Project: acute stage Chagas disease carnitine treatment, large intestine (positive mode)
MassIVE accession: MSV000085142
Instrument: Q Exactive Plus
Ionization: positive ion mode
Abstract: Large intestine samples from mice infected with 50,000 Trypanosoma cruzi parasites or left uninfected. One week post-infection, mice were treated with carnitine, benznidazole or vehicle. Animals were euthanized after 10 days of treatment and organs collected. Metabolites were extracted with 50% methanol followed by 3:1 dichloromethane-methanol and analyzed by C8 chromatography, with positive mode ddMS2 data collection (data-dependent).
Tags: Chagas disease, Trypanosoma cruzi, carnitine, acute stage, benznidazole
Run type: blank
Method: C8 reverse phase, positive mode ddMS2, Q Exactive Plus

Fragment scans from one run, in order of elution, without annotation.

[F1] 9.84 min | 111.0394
88.0046|1.000; 97.0098|0.202; 78.9993|0.130; 57.9355|0.018; 98.9616|0.013; 100.0140|0.013

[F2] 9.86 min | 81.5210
79.0546|1.000; 54.0345|0.802; 53.0392|0.443; 73.0409|0.117; 56.9653|0.112

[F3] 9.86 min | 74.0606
74.0605|1.000; 56.0502|0.572; 57.0342|0.299; 57.0454|0.160; 57.0705|0.026; 70.0656|0.015

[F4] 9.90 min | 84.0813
84.0811|1.000; 56.0502|0.389; 55.0549|0.012; 67.0548|0.011; 69.0579|0.007

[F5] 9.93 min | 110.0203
87.0044|1.000; 77.9992|0.525; 82.0655|0.093; 110.0201|0.092; 69.0453|0.084; 98.0138|0.075; 89.0084|0.049; 74.9980|0.044; 92.0498|0.043; 72.9375|0.043; 93.0449|0.042; 96.0097|0.035; 83.0607|0.030; 68.0499|0.027

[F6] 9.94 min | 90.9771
73.0846|1.000; 65.0390|0.072; 71.0688|0.049; 58.0615|0.034

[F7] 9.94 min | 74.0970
74.0969|1.000; 56.0501|0.291; 57.0342|0.149; 57.0454|0.086; 57.0705|0.013; 70.0656|0.009

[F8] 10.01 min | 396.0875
336.0655|1.000; 396.0865|0.470; 216.0239|0.418; 104.9925|0.410; 62.9824|0.189; 104.0085|0.157; 144.0396|0.106; 172.0344|0.092; 132.9873|0.084; 286.0883|0.031; 256.0157|0.022; 290.0602|0.022; 158.0172|0.021; 297.6796|0.021

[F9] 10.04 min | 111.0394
88.0045|1.000; 97.0098|0.201; 78.9993|0.128; 57.9353|0.015; 100.0144|0.015; 83.0607|0.013; 98.9616|0.011

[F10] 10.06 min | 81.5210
79.0546|1.000; 54.0345|0.847; 55.0549|0.182; 53.0392|0.161; 53.9205|0.139; 65.0391|0.138

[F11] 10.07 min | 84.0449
84.0448|1.000; 56.0502|0.330; 67.0547|0.022; 53.0028|0.015; 55.0548|0.007

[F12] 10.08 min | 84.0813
84.0811|1.000; 56.0502|0.356; 67.0548|0.020; 55.0549|0.019; 65.0396|0.006

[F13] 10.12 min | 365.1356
365.1408|1.000; 203.0526|0.047; 136.1539|0.031

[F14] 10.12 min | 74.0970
74.0969|1.000; 56.0501|0.289; 57.0341|0.146; 57.0454|0.097; 57.0705|0.015; 70.0657|0.006

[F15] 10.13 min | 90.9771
73.0845|1.000; 65.0391|0.061; 70.9650|0.049; 70.9850|0.033; 54.9110|0.032; 74.0794|0.030

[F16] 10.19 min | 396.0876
336.0656|1.000; 396.0866|0.503; 104.9925|0.433; 216.0242|0.367; 62.9823|0.148; 104.0083|0.136; 172.0340|0.115; 70.0843|0.114; 132.9873|0.091; 144.0394|0.087; 286.0884|0.024; 290.0601|0.023; 282.7031|0.022; 146.0191|0.019

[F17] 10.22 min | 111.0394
88.0046|1.000; 97.0098|0.191; 78.9994|0.158; 57.9354|0.016; 98.9616|0.012; 69.9940|0.011; 83.0608|0.010

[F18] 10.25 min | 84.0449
84.0448|1.000; 56.0502|0.345; 55.0548|0.021; 67.0548|0.018; 53.0028|0.007

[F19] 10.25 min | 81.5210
79.0547|1.000; 54.0345|0.686; 53.0393|0.240; 65.0391|0.142; 61.0684|0.108

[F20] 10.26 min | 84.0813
84.0811|1.000; 56.0502|0.369; 67.0548|0.021; 55.0549|0.014; 53.0028|0.011; 57.0705|0.008; 69.0579|0.005

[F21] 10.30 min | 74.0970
74.0969|1.000; 56.0501|0.307; 57.0342|0.152; 57.0454|0.090; 57.0706|0.013; 70.0657|0.007

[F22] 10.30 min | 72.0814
72.0813|1.000; 55.0549|0.330; 57.0579|0.091; 55.0185|0.033; 56.0501|0.016; 70.0657|0.014; 53.0392|0.011

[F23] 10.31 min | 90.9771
73.0846|1.000; 65.0391|0.052; 71.0691|0.049; 81.9452|0.023

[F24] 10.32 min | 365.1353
365.1399|1.000; 203.0512|0.065; 184.8889|0.038; 344.0119|0.037; 52.9886|0.033; 90.9129|0.033; 174.0926|0.032

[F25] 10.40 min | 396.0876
336.0654|1.000; 396.0863|0.594; 104.9924|0.431; 216.0242|0.388; 62.9824|0.222; 104.0087|0.124; 132.9870|0.087; 144.0394|0.083; 172.0341|0.074; 286.0903|0.038; 314.0845|0.028; 268.0789|0.027; 290.0600|0.024; 379.4337|0.019

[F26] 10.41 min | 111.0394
88.0046|1.000; 97.0098|0.214; 78.9994|0.159; 57.9354|0.015; 98.9616|0.013; 83.0607|0.012

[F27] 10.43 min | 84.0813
84.0812|1.000; 56.0502|0.341; 55.0548|0.017; 53.0029|0.010; 67.0547|0.010; 71.0722|0.010; 82.0654|0.007

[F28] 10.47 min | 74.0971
74.0969|1.000; 56.0501|0.322; 57.0342|0.152; 57.0454|0.102; 57.0705|0.011; 70.0657|0.006

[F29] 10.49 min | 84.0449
84.0448|1.000; 56.0501|0.357; 55.0549|0.017; 67.0547|0.017; 53.0030|0.011; 57.0705|0.007

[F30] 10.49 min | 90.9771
73.0846|1.000; 65.0390|0.117; 71.0688|0.038; 90.9770|0.028; 72.9090|0.026

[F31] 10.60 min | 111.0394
88.0046|1.000; 97.0098|0.213; 78.9994|0.154; 100.0146|0.022; 57.9354|0.020; 98.9613|0.014

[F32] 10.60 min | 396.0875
336.0655|1.000; 396.0871|0.592; 216.0238|0.388; 104.9924|0.353; 62.9823|0.186; 104.0086|0.136; 70.0754|0.086; 172.0342|0.075; 132.9872|0.072; 144.0393|0.069; 286.0878|0.026; 268.0778|0.024; 198.0502|0.020; 242.0987|0.019

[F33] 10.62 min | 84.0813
84.0812|1.000; 56.0502|0.368; 67.0547|0.018; 55.0548|0.016; 53.0029|0.010

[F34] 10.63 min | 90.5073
72.0813|1.000; 70.0657|0.082; 73.0847|0.024; 65.0391|0.023; 57.0579|0.020; 72.0449|0.014

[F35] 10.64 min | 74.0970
74.0969|1.000; 56.0502|0.337; 57.0342|0.158; 57.0454|0.103; 57.0706|0.018; 70.0656|0.009

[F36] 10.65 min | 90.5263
72.0813|1.000; 70.0657|0.082; 65.0392|0.048; 73.0846|0.044; 57.0579|0.016; 72.0448|0.014

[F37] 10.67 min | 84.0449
84.0448|1.000; 56.0502|0.374; 67.0548|0.023; 55.0547|0.006

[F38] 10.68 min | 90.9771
73.0846|1.000; 65.0391|0.944; 71.0689|0.038

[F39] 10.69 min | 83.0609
83.0607|1.000; 56.0502|0.396; 69.9004|0.110; 69.8963|0.039; 76.0470|0.022; 52.0064|0.018

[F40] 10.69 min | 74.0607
74.0605|1.000; 56.0501|0.558; 57.0341|0.302; 57.0454|0.160; 57.0705|0.035; 70.0657|0.014

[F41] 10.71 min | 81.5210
79.0547|1.000; 54.0345|0.899; 53.0392|0.264; 67.0422|0.174; 72.9165|0.102

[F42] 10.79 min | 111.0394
88.0046|1.000; 97.0098|0.209; 78.9994|0.156; 100.0146|0.017; 98.9614|0.015; 57.9354|0.014

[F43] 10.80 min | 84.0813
84.0812|1.000; 56.0502|0.366; 67.0547|0.025; 55.0548|0.008; 57.0705|0.007; 53.0028|0.006; 82.0655|0.006

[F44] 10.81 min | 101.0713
59.0610|1.000; 60.0450|0.120; 55.0549|0.112; 101.0714|0.105; 56.0500|0.042; 83.0493|0.012

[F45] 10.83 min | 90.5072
72.0813|1.000; 70.0657|0.086; 73.0846|0.024; 72.0451|0.015; 65.0391|0.013; 57.0580|0.011

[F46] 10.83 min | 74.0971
74.0969|1.000; 56.0502|0.357; 57.0342|0.166; 57.0454|0.111; 57.0705|0.018; 70.0656|0.008

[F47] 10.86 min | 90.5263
72.0813|1.000; 70.0657|0.078; 73.0847|0.045; 65.0392|0.021; 57.0580|0.014; 55.0549|0.013

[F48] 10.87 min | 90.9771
73.0846|1.000; 65.0392|0.478; 70.0836|0.166; 71.0693|0.033

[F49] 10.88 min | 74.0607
74.0605|1.000; 56.0501|0.603; 57.0341|0.286; 57.0454|0.193; 57.0705|0.030; 69.8988|0.023

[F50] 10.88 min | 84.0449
84.0448|1.000; 56.0501|0.421; 67.0547|0.024; 55.0548|0.021; 57.0535|0.007; 82.0653|0.007; 53.0028|0.007

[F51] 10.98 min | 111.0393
88.0045|1.000; 97.0097|0.203; 78.9994|0.156; 98.9616|0.013; 100.0138|0.012

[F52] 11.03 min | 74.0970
74.0969|1.000; 56.0502|0.349; 57.0342|0.180; 57.0454|0.112; 57.0706|0.016; 70.0657|0.008

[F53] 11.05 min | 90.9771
73.0846|1.000; 65.0391|0.348; 71.0689|0.102

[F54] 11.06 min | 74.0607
74.0605|1.000; 56.0502|0.548; 57.0342|0.273; 57.0454|0.181; 57.0705|0.024; 70.0657|0.016; 69.8998|0.015

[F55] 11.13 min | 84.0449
84.0448|1.000; 56.0501|0.377; 55.0549|0.025; 53.0028|0.014; 67.0548|0.014

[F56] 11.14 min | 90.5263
72.0813|1.000; 70.0657|0.080; 73.0845|0.041; 57.0580|0.017; 65.0392|0.013

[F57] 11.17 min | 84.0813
84.0811|1.000; 56.0501|0.316; 67.0547|0.017; 55.0549|0.009; 57.0705|0.005

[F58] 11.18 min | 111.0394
88.0046|1.000; 97.0098|0.219; 78.9993|0.157; 98.9613|0.016; 100.0142|0.015; 57.9354|0.011

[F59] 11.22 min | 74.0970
74.0969|1.000; 56.0501|0.364; 57.0341|0.179; 57.0454|0.120; 57.0705|0.015; 70.0657|0.007

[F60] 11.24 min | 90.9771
73.0845|1.000; 65.0392|0.243; 71.0690|0.049

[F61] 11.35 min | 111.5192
88.0046|1.000; 89.0023|0.550; 97.0098|0.176; 78.9994|0.156; 98.0075|0.097; 79.9969|0.072; 95.0242|0.034; 57.9354|0.032; 100.0138|0.022; 98.9616|0.019; 69.9941|0.011

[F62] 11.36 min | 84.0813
84.0811|1.000; 56.0501|0.335; 67.0548|0.026; 55.0548|0.014; 57.0534|0.008

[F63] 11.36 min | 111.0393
88.0046|1.000; 97.0098|0.199; 78.9994|0.162; 57.9354|0.019; 98.9618|0.015; 100.0139|0.012

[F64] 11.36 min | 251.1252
251.1234|1.000; 95.0861|0.174; 59.0497|0.132; 182.8943|0.130; 81.0704|0.110; 57.0704|0.109; 79.0547|0.098; 93.0702|0.080; 105.0699|0.065; 67.0545|0.059; 194.0214|0.055; 133.0739|0.055

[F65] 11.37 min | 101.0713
59.0610|1.000; 55.0549|0.120; 60.0450|0.119; 101.0715|0.078; 83.0687|0.013; 57.0534|0.013

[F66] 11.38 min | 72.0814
72.0813|1.000; 55.0549|0.321; 57.0580|0.105; 55.0185|0.034; 56.0502|0.019; 53.0393|0.019; 70.0655|0.010

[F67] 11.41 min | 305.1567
305.1552|1.000; 113.0598|0.129; 164.9206|0.042; 114.0635|0.040; 64.9779|0.037; 240.8777|0.036; 219.9888|0.026; 62.9823|0.025; 196.9747|0.021; 215.1749|0.021

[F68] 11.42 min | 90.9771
73.0846|1.000; 65.0392|0.257; 71.0691|0.032

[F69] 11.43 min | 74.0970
74.0969|1.000; 56.0502|0.375; 57.0342|0.177; 57.0454|0.132; 57.0705|0.017; 70.0656|0.009

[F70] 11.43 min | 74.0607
74.0605|1.000; 56.0502|0.597; 57.0342|0.286; 57.0454|0.175; 57.0705|0.030; 70.0657|0.011

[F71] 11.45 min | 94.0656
94.0654|1.000; 71.0296|0.356; 62.0245|0.112; 53.0392|0.045; 80.0349|0.013; 82.0143|0.011; 83.0379|0.008; 52.9146|0.007; 63.8951|0.006

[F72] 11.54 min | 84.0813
84.0812|1.000; 56.0502|0.319; 55.0548|0.020; 67.0548|0.020; 69.0577|0.007; 53.0028|0.006; 82.0656|0.005

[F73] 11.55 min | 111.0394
88.0046|1.000; 97.0098|0.209; 78.9994|0.186; 57.9354|0.016; 98.9616|0.014; 69.9941|0.012; 100.0140|0.011; 83.0610|0.010

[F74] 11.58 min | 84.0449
84.0448|1.000; 56.0501|0.411; 55.0549|0.025; 67.0548|0.021; 57.0534|0.007; 82.0656|0.007

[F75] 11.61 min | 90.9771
73.0846|1.000; 65.0391|0.176; 62.9825|0.029; 90.9771|0.026; 73.0396|0.025

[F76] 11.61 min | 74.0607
74.0605|1.000; 56.0501|0.596; 57.0341|0.265; 57.0454|0.186; 57.0705|0.021; 70.0656|0.012

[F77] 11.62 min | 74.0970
74.0969|1.000; 56.0501|0.396; 57.0341|0.178; 57.0453|0.117; 57.0705|0.019; 70.0655|0.009

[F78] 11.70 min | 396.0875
336.0655|1.000; 396.0868|0.556; 104.9924|0.395; 216.0240|0.364; 62.9823|0.201; 132.9874|0.123; 144.0393|0.117; 172.0345|0.105; 104.0085|0.104; 286.0888|0.080; 198.0502|0.052; 290.0628|0.041; 268.0779|0.024; 314.0818|0.019

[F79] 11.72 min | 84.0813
84.0811|1.000; 56.0501|0.316; 67.0547|0.019; 55.0549|0.014; 57.0534|0.006

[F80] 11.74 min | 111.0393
88.0046|1.000; 97.0097|0.188; 78.9994|0.150; 98.9616|0.014; 100.0139|0.013; 57.9354|0.012

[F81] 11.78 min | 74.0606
74.0605|1.000; 56.0502|0.570; 57.0342|0.259; 57.0454|0.173; 57.0706|0.024; 70.0657|0.014

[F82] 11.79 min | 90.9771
73.0846|1.000; 65.0391|0.167; 71.0690|0.050; 90.9766|0.030

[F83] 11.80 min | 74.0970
74.0969|1.000; 56.0502|0.365; 57.0342|0.168; 57.0454|0.111; 57.0705|0.015; 70.0656|0.008

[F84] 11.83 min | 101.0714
59.0610|1.000; 60.0450|0.110; 101.0714|0.100; 55.0549|0.081; 56.0501|0.035; 57.0536|0.010

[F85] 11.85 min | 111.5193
88.0046|1.000; 89.0023|0.628; 97.0098|0.190; 78.9993|0.150; 98.0075|0.114; 79.9971|0.097; 95.0243|0.042; 84.0810|0.018; 98.9614|0.015; 100.0150|0.013; 57.9354|0.010

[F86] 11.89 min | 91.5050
73.0846|1.000; 74.0605|0.242; 65.0391|0.190; 71.0689|0.054; 56.0503|0.047; 72.0812|0.036; 74.9918|0.034; 52.0189|0.033

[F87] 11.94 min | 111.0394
88.0046|1.000; 97.0098|0.180; 78.9994|0.150; 57.9354|0.013; 98.9617|0.013; 100.0137|0.011

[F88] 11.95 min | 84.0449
84.0448|1.000; 56.0502|0.438; 55.0549|0.032; 67.0547|0.026; 82.0656|0.008

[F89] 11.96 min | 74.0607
74.0605|1.000; 56.0502|0.638; 57.0342|0.295; 57.0454|0.193; 57.0705|0.029; 70.0656|0.017

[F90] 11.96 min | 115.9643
70.0657|1.000; 74.0969|0.214; 74.9380|0.167; 115.9641|0.064; 92.9484|0.054; 98.0714|0.036; 88.0760|0.022; 98.0605|0.021; 71.0497|0.018; 74.0241|0.018; 57.9354|0.015; 58.0657|0.014; 75.0016|0.013; 60.0450|0.011

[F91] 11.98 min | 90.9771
73.0846|1.000; 65.0391|0.174; 71.0689|0.154; 90.9770|0.030
